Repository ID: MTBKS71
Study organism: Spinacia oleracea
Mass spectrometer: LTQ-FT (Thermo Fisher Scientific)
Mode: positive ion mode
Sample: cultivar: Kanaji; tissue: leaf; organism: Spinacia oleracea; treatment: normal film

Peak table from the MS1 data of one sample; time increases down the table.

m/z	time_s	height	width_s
368.562	2428	9.5e3	20
789.756	2429	1.5e4	21
1049.063	2429	1.1e4	12
921.385	2429	1.0e4	9
239.149	2429	8.2e3	10
614.274	2431	1.2e4	9
460.709	2431	7.0e3	5
435.251	2433	1.1e4	55
1159.662	2435	1.5e4	16
992.610	2436	1.7e4	9
308.001	2436	1.6e4	9
921.373	2436	8.8e3	9
691.036	2438	1.5e4	13
599.411	2438	1.4e4	11
460.696	2438	6.9e3	11
1123.599	2440	2.8e4	11
1046.666	2440	2.7e4	11
1029.640	2440	1.9e4	9
864.434	2440	1.4e4	11
705.408	2440	1.3e4	13
1067.573	2440	1.2e4	11
1011.630	2440	9.9e3	7
553.279	2440	9.6e3	13
1051.622	2440	7.5e3	9
537.304	2442	8.6e3	13
394.870	2442	7.8e3	17
614.247	2444	1.4e4	41
691.023	2444	1.3e4	25
1105.612	2444	8.1e3	16
691.016	2446	1.3e4	17
308.001	2446	1.3e4	16
614.239	2446	1.2e4	23
552.819	2446	1.2e4	19
789.735	2446	1.0e4	30
425.247	2446	8.9e3	19
502.565	2446	8.3e3	27
460.684	2446	8.1e3	16
921.351	2446	7.5e3	21
309.998	2448	1.3e4	10
394.872	2448	9.7e3	19
793.403	2450	1.4e4	39
493.338	2454	1.4e4	12
637.381	2454	8.6e3	10
1263.668	2454	8.5e3	12
677.373	2454	8.3e3	14
541.617	2454	7.9e3	22
494.325	2458	9.2e3	14
236.184	2460	2.0e4	36
502.586	2460	1.0e4	10
681.407	2460	8.6e3	16
308.001	2462	1.5e4	10
921.392	2462	8.4e3	10
1382.058	2462	7.5e3	10
864.435	2472	2.3e4	21
171.776	2472	2.2e4	6
381.036	2472	8.1e3	21
585.376	2474	2.8e4	15
537.305	2474	2.6e4	19
1068.077	2474	2.6e4	21
691.038	2474	2.2e4	10
614.253	2474	2.1e4	31
546.365	2474	2.0e4	13
890.356	2474	1.8e4	13
789.753	2474	1.8e4	10
599.392	2474	1.7e4	15
394.884	2474	1.7e4	14
257.664	2474	1.7e4	13
532.338	2474	1.4e4	17
502.580	2474	1.4e4	17
1105.648	2474	1.4e4	19
921.381	2474	1.3e4	17
425.262	2474	1.3e4	12
600.395	2474	1.0e4	13
368.558	2474	9.0e3	17
1324.737	2474	8.7e3	13
534.296	2474	7.2e3	13
345.527	2474	7.2e3	12
335.258	2474	7.0e3	8
177.453	2474	6.9e3	10
1132.744	2476	2.1e4	19
552.850	2476	2.0e4	13
552.837	2476	2.0e4	12
789.780	2476	1.9e4	23
394.895	2476	1.8e4	13
502.592	2476	1.5e4	10
1382.077	2476	1.5e4	15
460.709	2476	1.4e4	13
425.271	2476	1.4e4	13
261.222	2476	1.2e4	10
1067.600	2476	1.1e4	13
368.569	2476	1.0e4	29
394.889	2476	1.0e4	15
343.224	2476	9.8e3	8
382.030	2476	7.7e3	25
345.534	2476	7.6e3	21
266.174	2476	6.9e3	15
691.062	2478	2.6e4	21
614.278	2478	2.6e4	17
691.050	2478	2.1e4	17
614.265	2478	2.0e4	21
